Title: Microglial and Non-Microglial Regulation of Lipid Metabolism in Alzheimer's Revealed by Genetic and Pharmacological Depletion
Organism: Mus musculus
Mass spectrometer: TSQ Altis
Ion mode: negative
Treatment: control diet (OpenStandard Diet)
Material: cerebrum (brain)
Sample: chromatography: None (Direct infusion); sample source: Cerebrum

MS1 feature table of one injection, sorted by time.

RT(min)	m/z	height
0.18	908.7	4.3e4
0.18	596.3	4.2e4
0.18	691.5	8.2e4
0.18	786.1	7.6e4
0.18	716.6	7.5e4
0.18	929.9	7.0e4
0.18	881.6	6.9e4
0.18	993.9	6.7e4
0.18	906.7	6.6e4
0.18	956.6	5.2e4
0.18	904.0	4.8e4
0.18	987.3	4.8e4
0.18	782.4	4.7e4
0.18	626.2	4.4e4
0.18	978.8	4.0e4
0.19	753.4	8.6e4
0.19	730.6	8.5e4
0.19	882.6	8.3e4
0.19	682.5	8.2e4
0.19	650.0	8.2e4
0.19	712.2	7.5e4
0.19	984.7	6.4e4
0.19	646.6	6.3e4
0.19	925.2	5.8e4
0.19	690.7	5.4e4
0.19	620.5	5.3e4
0.19	991.7	5.3e4
0.19	954.4	4.1e4
0.20	742.3	1.4e5
0.20	740.6	1.2e5
0.20	846.5	1.1e5
0.20	615.6	9.3e4
0.20	667.9	8.3e4
0.20	718.7	8.2e4
0.20	761.3	8.0e4
0.20	733.8	7.8e4
0.20	723.1	7.4e4
0.20	920.1	7.1e4
0.20	677.2	7.0e4
0.20	587.1	5.9e4
0.20	970.1	5.6e4
0.20	829.7	5.6e4
0.20	926.8	5.5e4
0.20	915.9	5.5e4
0.20	851.8	5.4e4
0.20	940.0	5.4e4
0.20	594.1	4.7e4
0.20	923.8	4.4e4
0.20	510.8	4.2e4
0.20	903.3	4.1e4
0.20	534.4	3.3e4
0.20	911.2	2.8e4
0.21	658.2	1.0e5
0.21	644.3	1.0e5
0.21	670.7	7.1e4
0.21	866.4	7.0e4
0.21	881.4	6.4e4
0.21	697.3	6.3e4
0.21	870.0	6.2e4
0.21	983.9	5.9e4
0.21	901.4	5.5e4
0.21	915.2	5.3e4
0.21	951.8	5.2e4
0.21	809.4	5.2e4
0.21	624.1	5.1e4
0.21	936.6	4.9e4
0.21	638.3	4.8e4
0.21	932.0	4.6e4
0.22	669.4	1.0e5
0.22	885.0	9.8e4
0.22	618.9	8.9e4
0.22	692.7	7.9e4
0.22	655.7	7.6e4
0.22	501.5	7.5e4
0.22	606.9	7.3e4
0.22	551.7	7.2e4
0.22	663.3	7.1e4
0.22	650.9	6.3e4
0.22	972.1	6.1e4
0.22	732.1	5.2e4
0.22	732.7	4.8e4
0.22	950.4	4.6e4
0.22	934.2	3.1e4
0.23	773.1	1.0e5
0.23	826.8	9.0e4
0.23	970.7	8.8e4
0.23	725.0	8.6e4
0.23	630.3	8.4e4
0.23	620.8	8.2e4
0.23	688.3	7.5e4
0.23	675.5	6.8e4
0.23	527.3	5.4e4
0.23	996.2	3.3e4
0.23	899.2	7.6e4
0.23	966.5	7.2e4
0.23	986.8	6.9e4
0.23	640.5	6.7e4
0.23	847.3	6.5e4
0.23	928.2	6.2e4
0.23	968.8	5.8e4
0.23	936.3	5.5e4
0.23	989.3	5.3e4
0.23	932.9	5.1e4
0.23	522.2	3.6e4
0.23	993.0	3.0e4
0.24	600.2	1.1e5
0.24	665.6	8.9e4
0.24	632.1	7.1e4
0.24	892.0	7.0e4
0.24	661.8	7.0e4
0.24	637.7	6.8e4
0.24	713.1	6.6e4
0.24	874.6	5.9e4
0.24	871.8	5.6e4
0.24	938.5	5.1e4
0.24	931.4	4.8e4
0.24	940.7	4.5e4
0.24	973.7	4.3e4
0.24	966.0	2.9e4
0.24	510.0	2.3e4
0.25	812.7	1.0e5
0.25	573.0	9.1e4
0.25	650.6	8.9e4
0.25	783.5	8.4e4
0.25	681.7	8.3e4
0.25	854.7	8.3e4
0.25	755.7	7.6e4
0.25	942.9	6.8e4
0.25	698.4	6.6e4
0.25	959.4	6.5e4
0.25	507.6	6.5e4
0.25	859.5	5.5e4
0.25	639.6	5.3e4
0.25	611.6	4.9e4
0.25	617.1	4.9e4
0.25	949.0	2.7e4
0.26	764.8	1.0e5
0.26	743.7	1.0e5
0.26	879.5	9.1e4
0.26	831.8	8.7e4
0.26	662.5	8.3e4
0.26	656.1	7.6e4
0.26	623.8	7.0e4
0.26	802.5	7.0e4
0.26	897.4	6.8e4
0.26	663.6	6.6e4
0.26	799.4	6.6e4
0.26	724.2	6.1e4
0.26	942.5	5.7e4
0.26	873.7	5.6e4
0.26	653.3	5.6e4
0.26	861.2	5.4e4
0.26	954.8	5.1e4
0.26	944.8	4.5e4
0.26	583.1	4.5e4
0.26	957.9	3.3e4
0.27	820.6	1.7e5
0.27	694.4	1.2e5
0.27	856.7	7.5e4
0.27	964.8	6.7e4
0.27	643.8	6.6e4
0.27	513.4	6.2e4
0.27	829.1	5.5e4
0.27	981.9	5.0e4
0.27	977.9	1.9e4
0.28	777.0	1.1e5
0.28	730.3	1.0e5
0.28	843.6	8.9e4
0.28	675.8	8.4e4
0.28	652.4	8.1e4
0.28	733.2	8.1e4
0.28	646.3	7.1e4
0.28	853.1	7.1e4
0.28	955.7	7.0e4
0.28	991.9	5.7e4
0.28	912.2	5.1e4
0.28	647.5	9.9e4
0.28	684.4	9.2e4
0.28	736.6	8.7e4
0.28	907.5	7.4e4
0.28	973.0	6.8e4
0.28	976.1	5.2e4
0.28	996.5	5.1e4
0.28	995.2	4.9e4
0.29	502.8	1.6e5
0.29	752.8	1.4e5
0.29	805.4	1.2e5
0.29	619.2	9.8e4
0.29	688.6	9.7e4
0.29	800.9	9.1e4
0.29	725.4	9.0e4
0.29	712.5	8.9e4
0.29	958.7	6.9e4
0.29	856.3	6.7e4
0.29	969.2	6.7e4
0.29	696.3	6.4e4
0.29	932.6	5.6e4
0.29	994.6	5.0e4
0.29	968.4	5.0e4
0.29	971.4	4.8e4
0.29	998.6	4.5e4
0.29	915.8	4.5e4
0.29	510.5	3.7e4
0.30	500.2	1.0e5
0.30	810.8	9.9e4
0.30	759.8	9.5e4
0.30	714.6	9.3e4
0.30	923.9	8.4e4
0.30	696.9	8.3e4
0.30	607.7	7.2e4
0.30	711.8	6.9e4
0.30	852.2	6.8e4
0.30	996.9	6.8e4
0.30	621.2	6.6e4
0.30	611.8	6.5e4
0.30	730.8	6.5e4
0.30	952.4	6.4e4
0.30	593.3	4.4e4
0.30	993.4	4.3e4
0.30	927.8	4.1e4
0.31	771.4	1.1e5
0.31	697.8	9.8e4
0.31	827.3	9.0e4
0.31	736.3	8.8e4
0.31	914.4	7.8e4
0.31	635.4	7.7e4
0.31	638.5	7.5e4
0.31	640.1	7.4e4
0.31	641.2	7.4e4
0.31	529.8	7.3e4
0.31	925.7	6.6e4
0.31	957.2	3.8e4
0.32	722.2	1.1e5
0.32	757.6	9.9e4
0.32	763.9	9.6e4
0.32	672.3	9.2e4
0.32	699.4	9.0e4
0.32	646.7	8.0e4
0.32	660.3	7.8e4
0.32	711.2	7.7e4
0.32	675.1	7.5e4
0.32	906.4	7.2e4
0.32	706.6	6.8e4
0.32	880.4	6.7e4
0.32	971.8	5.6e4
0.33	812.5	1.1e5
0.33	780.7	1.0e5
0.33	877.1	1.0e5
0.33	671.3	9.8e4
0.33	895.0	9.5e4
0.33	581.7	8.3e4
0.33	512.9	7.7e4
0.33	951.8	7.2e4
0.33	946.4	7.2e4
0.33	984.5	5.5e4
0.33	914.9	5.5e4
0.33	941.2	5.5e4
0.33	509.5	4.6e4
0.33	684.7	1.4e5
0.33	570.0	1.1e5
0.33	762.2	1.1e5
0.33	639.2	9.8e4
0.33	641.9	9.4e4
0.33	785.0	8.5e4
0.33	610.4	8.1e4
0.33	929.4	5.2e4
0.33	953.6	4.9e4
0.33	940.4	4.9e4
0.33	975.1	4.7e4
0.34	515.7	1.3e5
0.34	682.0	1.2e5
0.34	624.6	1.1e5
0.34	578.6	1.1e5
0.34	837.4	8.8e4
0.34	616.6	8.0e4
0.34	939.0	7.5e4
0.34	740.1	7.3e4
0.34	898.6	7.2e4
0.34	851.6	6.8e4
0.34	930.6	6.7e4
0.34	982.8	6.4e4
0.34	981.7	4.5e4
0.34	998.0	4.2e4
0.35	525.1	1.1e5
0.35	787.3	9.7e4
0.35	878.3	9.5e4
0.35	606.6	8.6e4
0.35	753.5	8.0e4
0.35	918.5	7.5e4
0.35	948.1	7.3e4
0.35	901.2	7.1e4
0.35	642.6	7.0e4
0.35	657.0	7.0e4
0.35	976.8	6.6e4
0.35	967.7	6.1e4
0.35	907.0	5.7e4
0.35	609.8	4.9e4
0.36	598.8	1.1e5
0.36	690.4	1.1e5
0.36	803.6	1.0e5
0.36	923.5	9.9e4
0.36	507.2	9.3e4
0.36	942.1	8.5e4
0.36	627.3	8.3e4
0.36	917.6	7.7e4
0.36	979.2	6.9e4
0.36	843.4	6.3e4
0.36	590.1	5.7e4
0.36	983.4	5.6e4
0.36	656.0	5.0e4
0.36	974.0	4.6e4
0.37	685.8	1.2e5
0.37	638.1	1.1e5
0.37	839.3	1.1e5
0.37	739.3	1.0e5
0.37	693.9	9.8e4
0.37	626.9	8.5e4
0.37	604.6	8.2e4
0.37	733.7	7.3e4
0.37	617.1	7.1e4
0.37	621.8	7.0e4
0.37	903.1	7.0e4
0.37	803.8	6.9e4
0.37	913.9	6.5e4
0.37	935.2	5.9e4
0.37	666.2	5.7e4
0.37	933.6	5.1e4
0.38	574.8	1.1e5
0.38	738.1	1.0e5
0.38	577.5	9.8e4
0.38	653.7	9.1e4
0.38	690.8	8.6e4
0.38	651.7	7.1e4
0.38	899.9	6.4e4
0.38	931.1	6.3e4
0.38	911.7	6.1e4
0.38	959.9	6.1e4
0.38	905.2	6.1e4
0.38	992.4	5.7e4
0.38	938.1	5.5e4
0.38	957.7	4.6e4
0.38	726.0	1.1e5
0.38	644.4	1.1e5
0.38	735.8	1.0e5
0.38	657.6	9.0e4
0.38	798.4	7.7e4
0.38	921.8	7.6e4
0.38	871.6	7.4e4
0.38	978.4	6.9e4
0.38	505.6	6.7e4
0.38	953.9	6.7e4
0.38	705.0	6.3e4
0.38	967.2	5.8e4
0.38	940.9	4.4e4
0.39	794.1	1.3e5
0.39	685.3	1.1e5
0.39	681.3	9.3e4
0.39	661.2	9.1e4
0.39	994.1	8.5e4
0.39	851.3	7.2e4
0.39	594.5	6.8e4
0.40	807.5	1.2e5
0.40	656.6	9.7e4
0.40	597.8	8.8e4
0.40	801.0	8.3e4
0.40	706.1	8.1e4
0.40	675.8	7.3e4
0.40	898.7	7.0e4
0.40	958.8	6.2e4
0.40	975.6	5.5e4
0.40	910.3	5.2e4
0.41	699.3	1.3e5
0.41	724.2	1.1e5
0.41	718.3	1.0e5
0.41	612.9	8.7e4
0.41	939.9	3.8e4
0.41	979.5	3.3e4
0.42	772.7	1.8e5
0.42	714.1	1.2e5
0.42	665.4	1.1e5
0.42	719.8	9.0e4
0.42	829.5	8.7e4
0.42	814.9	8.7e4
0.42	698.8	8.6e4
0.42	941.7	7.1e4
0.42	765.9	6.8e4
0.42	831.1	6.4e4
0.42	611.3	6.3e4
0.42	642.3	6.1e4
0.42	945.6	6.1e4
0.42	984.9	6.0e4
0.43	596.6	1.1e5
0.43	689.3	8.9e4
0.43	908.4	7.7e4
0.43	580.0	7.0e4
0.43	934.0	5.4e4
0.43	716.0	1.3e5
0.43	659.1	7.2e4
0.43	922.5	6.5e4
0.43	996.5	6.2e4
